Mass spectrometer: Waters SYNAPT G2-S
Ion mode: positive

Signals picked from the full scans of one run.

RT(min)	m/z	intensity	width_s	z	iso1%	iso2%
11.86	793.708	3.6e2	23	-	-	-
11.86	740.674	3.5e2	19	-	-	-
11.86	523.599	3.5e2	22	-	-	-
11.86	594.372	3.4e2	17	-	-	-
11.87	820.525	9.1e2	18	1	60	-
11.87	663.459	8.9e2	13	1	57	-
11.87	700.519	4.8e2	36	-	-	-
11.87	777.542	4.3e2	26	-	-	-
11.87	557.409	4.1e2	55	-	-	-
11.87	835.756	3.8e2	51	-	-	-
11.87	187.145	3.7e2	13	-	-	-
11.87	822.657	3.5e2	9	-	-	-
11.87	877.663	3.4e2	8	-	-	-
11.87	813.629	3.4e2	13	-	-	-
11.89	796.727	6.7e2	8	-	-	-
11.89	309.279	4.8e2	82	-	-	-
11.89	819.635	4.3e2	24	-	-	-
11.89	647.490	3.5e2	6	-	-	-
11.91	621.362	5.8e2	29	-	-	-
11.91	872.761	5.4e2	10	-	-	-
11.91	621.453	4.6e2	28	-	-	-
11.91	549.486	4.6e2	28	-	-	-
11.91	746.547	3.9e2	49	-	-	-
11.91	748.545	3.4e2	19	-	-	-
11.91	509.457	3.3e2	32	-	-	-
11.93	570.597	3.2e3	6	1	50	-
11.93	919.710	9.0e2	25	-	-	-
11.93	805.553	7.7e2	6	-	-	-
11.93	654.602	5.7e2	7	-	-	-
11.93	813.694	4.4e2	46	-	-	-
11.93	819.668	4.1e2	10	-	-	-
11.93	551.497	3.9e2	12	-	-	-
11.94	818.631	1.1e3	14	-	-	-
11.94	848.771	7.7e2	16	-	-	-
11.94	820.517	6.7e2	6	1	82	-
11.94	776.539	4.6e2	9	-	-	-
11.94	283.174	3.6e2	9	-	-	-
11.94	901.804	3.5e2	10	-	-	-
11.94	313.182	3.4e2	6	-	-	-
11.94	835.612	3.3e2	11	-	-	-
